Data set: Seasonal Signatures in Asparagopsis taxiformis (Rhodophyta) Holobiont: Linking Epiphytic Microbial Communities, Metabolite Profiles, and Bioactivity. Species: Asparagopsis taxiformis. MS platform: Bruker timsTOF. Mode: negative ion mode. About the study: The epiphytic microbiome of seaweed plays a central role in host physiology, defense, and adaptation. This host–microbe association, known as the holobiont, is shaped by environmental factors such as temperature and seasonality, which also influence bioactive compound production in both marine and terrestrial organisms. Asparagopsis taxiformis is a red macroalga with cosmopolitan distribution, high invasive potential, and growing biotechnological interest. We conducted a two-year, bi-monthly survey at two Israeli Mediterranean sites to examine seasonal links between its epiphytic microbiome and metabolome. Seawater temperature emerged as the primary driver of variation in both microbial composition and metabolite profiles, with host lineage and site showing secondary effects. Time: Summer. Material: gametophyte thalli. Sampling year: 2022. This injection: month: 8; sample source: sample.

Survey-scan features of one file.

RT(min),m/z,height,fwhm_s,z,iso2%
10.84,253.0935,1.8e3,42,-,-
10.84,718.8091,1.8e3,9,3,-
10.84,765.5556,1.8e3,43,-,-
10.84,719.6768,1.8e3,9,-,-
10.84,661.5799,1.8e3,9,-,-
10.84,718.7588,1.7e3,9,-,-
10.84,719.8774,1.6e3,9,-,-
10.84,645.5134,1.6e3,51,-,-
10.84,174.0774,1.5e3,32,-,-
10.84,792.5500,1.5e3,21,-,-
10.84,480.3077,1.5e3,22,-,-
10.84,705.0540,1.4e3,9,-,-
10.84,419.3020,1.4e3,32,-,-
10.84,618.2805,1.4e3,9,-,-
10.84,359.2629,1.2e3,41,-,-
10.84,703.0215,1.1e3,15,-,-
10.87,719.5505,4.4e3,29,1,39
10.87,763.5139,4.3e3,15,1,46
10.87,669.4117,3.5e3,11,-,-
10.87,718.5917,3.5e3,24,-,-
10.87,706.5870,3.5e3,44,-,-
10.87,761.5762,3.5e3,78,1,-
10.87,357.3200,3.3e3,48,-,-
10.87,791.3490,2.6e3,11,-,-
10.87,611.4526,2.4e3,15,-,-
10.87,773.6334,2.2e3,49,1,-
10.87,793.3472,2.1e3,11,-,-
10.87,121.0296,2.0e3,48,-,-
10.87,779.5751,1.7e3,43,-,-
10.87,671.2976,1.6e3,31,-,-
10.87,727.5371,1.5e3,8,-,-
10.87,657.3355,1.5e3,41,-,-
10.87,605.4784,1.4e3,59,-,-
10.87,468.2347,1.3e3,8,-,-
10.87,793.5440,1.3e3,17,-,-
10.90,656.4593,4.1e3,56,-,-
10.90,717.4367,3.9e3,13,1,-
10.90,717.6079,3.8e3,65,-,-
10.90,539.3270,3.6e3,68,-,-
10.90,605.4465,2.7e3,68,1,-
10.90,383.1753,2.5e3,110,-,-
10.90,691.2878,1.7e3,113,-,-
10.90,486.2731,1.5e3,32,-,-
10.90,554.3630,1.4e3,36,-,-
10.90,702.9848,1.3e3,19,-,-
10.90,757.5239,1.3e3,33,-,-
10.93,737.4707,4.8e3,55,1,34
10.93,365.2188,3.4e3,56,-,-
10.93,537.3964,3.3e3,66,-,-
10.93,491.3746,3.1e3,5,-,-
10.93,735.5282,2.7e3,77,1,-
10.93,411.3843,2.6e3,19,-,-
10.93,813.5175,2.5e3,11,-,-
10.93,761.5095,2.2e3,40,-,-
10.93,625.3991,1.6e3,55,-,-
10.93,710.2655,1.3e3,22,-,-
10.96,811.5131,4.2e3,7,-,-
10.96,284.2618,2.5e3,26,-,-
10.96,569.2830,1.8e3,47,-,-
10.96,502.4193,1.8e3,48,-,-
10.96,737.5645,1.6e3,24,-,-
10.99,479.3055,3.7e3,52,-,-
10.99,669.3014,2.5e3,24,1,-
10.99,717.5763,2.1e3,49,-,-
10.99,665.4897,2.1e3,92,-,-
10.99,189.8741,1.4e3,14,-,-
11.02,366.1660,4.6e3,77,-,-
11.02,288.7790,4.2e3,42,-,-
11.02,187.8772,3.9e3,47,-,-
11.02,525.3110,3.2e3,104,-,-
11.06,598.5418,3.6e3,14,1,-
11.06,403.3250,3.5e3,95,1,-
11.06,726.6255,3.0e3,43,1,-
11.06,724.4568,2.9e3,89,-,-
11.06,611.3846,2.7e3,21,-,-
11.06,846.6395,2.2e3,47,1,-
11.06,763.5784,1.8e3,80,-,-
11.06,132.9236,1.5e3,26,-,-
11.06,123.9022,1.3e3,20,-,-
11.06,747.5435,1.3e3,15,-,-
11.06,761.6175,1.2e3,17,-,-
11.08,182.9890,4.3e3,221,-,-
11.08,709.4900,3.0e3,33,-,-
11.08,196.8430,2.6e3,64,-,-
11.08,367.1626,2.5e3,97,-,-
11.08,709.4083,2.4e3,27,-,-
11.08,740.6406,2.2e3,43,-,-
11.08,531.3733,2.1e3,80,-,-
11.08,591.4310,2.0e3,61,-,-
11.08,634.5179,1.8e3,11,-,-
11.08,279.8129,1.5e3,17,-,-
11.08,651.5219,1.5e3,12,-,-
11.11,221.0674,4.5e3,69,-,-
11.11,242.7904,3.8e3,7,-,-
11.11,240.7923,3.3e3,7,-,-
11.11,127.0015,2.8e3,67,-,-
11.11,689.1922,1.2e3,11,-,-
11.14,141.0172,4.4e3,51,-,-
11.14,101.9337,4.0e3,69,-,-
11.14,114.9492,3.1e3,39,-,-
11.14,131.9445,2.4e3,39,-,-
11.14,798.5563,2.0e3,22,1,-
11.14,140.9381,1.8e3,31,-,-
11.17,759.6180,2.8e3,78,1,-
11.17,101.9243,2.2e3,41,-,-
11.17,239.0943,1.8e3,38,-,-
11.17,688.2673,1.4e3,8,-,-
11.19,198.8399,1.7e3,22,-,-
11.19,1031.4255,1.1e3,7,-,-
11.22,973.5113,2.7e3,16,1,-
11.22,959.4955,2.7e3,16,1,-
11.22,949.4666,2.4e3,15,1,-
11.22,678.3606,1.2e3,7,-,-
11.22,688.1943,1.0e3,12,-,-
11.24,594.4749,2.3e3,8,-,-
11.26,489.2610,2.6e3,6,-,-
11.28,476.2767,4.2e3,9,-,-
11.28,496.2820,3.4e3,9,-,-
11.28,391.0213,2.2e3,9,-,-
11.28,332.2943,1.7e3,7,-,-
11.31,405.0375,2.6e3,10,-,-
11.31,556.3015,2.3e3,9,-,-
11.31,666.3021,1.4e3,5,-,-
11.33,214.8596,1.9e3,39,-,-
11.33,495.3241,1.7e3,5,-,-
11.35,680.3755,1.6e3,11,-,-
11.40,437.3191,1.8e3,4,-,-
11.42,505.3895,2.4e3,7,-,-
11.42,445.3688,2.3e3,5,-,-
11.42,491.3743,2.3e3,6,-,-
11.42,138.9401,1.6e3,52,-,-
11.46,720.2964,2.0e3,10,-,-
11.49,197.9019,1.6e3,28,-,-
11.53,199.8975,2.9e3,40,-,-
11.55,356.8482,3.0e3,28,-,-
11.55,237.9162,1.9e3,19,-,-
11.55,411.2569,1.4e3,12,-,-
11.55,239.9118,1.4e3,14,-,-
11.59,154.9476,2.5e3,26,-,-
11.61,298.8794,2.0e3,12,-,-
11.61,358.8450,1.8e3,18,-,-
11.61,234.9208,1.8e3,12,-,-
11.61,378.8520,1.8e3,9,-,-
11.64,174.8874,4.4e3,24,-,-
11.64,318.8855,4.4e3,14,-,-
11.64,156.9435,2.0e3,14,-,-
11.64,300.8750,1.8e3,15,-,-
11.64,174.9541,1.7e3,12,-,-
11.66,217.8542,4.0e3,45,-,-
11.66,320.8814,3.3e3,12,-,-
11.66,176.9498,3.2e3,21,-,-
11.66,176.8845,1.9e3,15,-,-
11.66,257.8470,1.5e3,16,-,-
11.68,360.8397,4.5e3,12,-,-
11.68,511.1830,4.2e3,14,1,-
11.68,202.8909,2.8e3,14,-,-
11.68,316.7797,2.2e3,25,-,-
11.68,338.7614,2.0e3,14,-,-
11.68,242.9044,1.3e3,8,-,-
11.68,440.8155,1.2e3,5,-,-
11.70,240.9082,3.9e3,21,-,-
11.70,436.8216,3.7e3,14,-,-
11.70,100.9681,3.3e3,17,-,-
11.70,420.9723,2.7e3,13,-,-
11.70,280.8681,2.2e3,19,-,-
11.70,500.7795,1.8e3,6,-,-
11.70,420.8077,1.8e3,11,-,-
11.70,340.8333,1.6e3,6,-,-
11.70,160.9352,1.5e3,12,-,-
11.70,218.8530,1.5e3,30,-,-
11.70,138.8903,1.4e3,9,-,-
11.73,416.8148,4.3e3,21,1,95
11.73,279.8712,2.6e3,17,-,-
11.73,438.8177,2.4e3,13,-,-
11.73,382.8428,1.8e3,11,-,-
11.75,178.8443,3.9e3,12,-,-
11.75,199.8513,2.3e3,47,-,-
11.75,294.8320,2.2e3,12,-,-
11.77,180.8423,3.1e3,18,-,-
11.78,227.8308,1.6e3,9,-,-
11.80,100.9261,1.9e3,12,-,-
11.82,196.8696,3.3e3,15,-,-
11.82,198.8667,1.5e3,7,-,-
11.84,354.8540,4.2e3,26,-,-
11.85,274.8802,4.3e3,23,-,-
11.87,302.8342,1.6e3,13,-,-
11.87,236.8618,1.2e3,12,-,-
11.89,248.8954,1.6e3,10,-,-
11.89,134.9734,1.5e3,21,-,-
11.93,246.8985,4.4e3,15,-,-
11.93,286.8912,3.6e3,21,-,-
11.93,180.9269,2.4e3,28,-,-
11.93,116.9726,1.9e3,13,-,-
11.93,408.7989,1.5e3,17,-,-
11.94,342.8270,1.8e3,14,-,-
11.94,118.9519,1.7e3,39,-,-
11.96,392.8550,3.0e3,28,-,-
11.96,429.2136,2.6e3,13,-,-
11.98,458.8273,2.2e3,50,-,-
11.98,188.9056,1.4e3,29,-,-
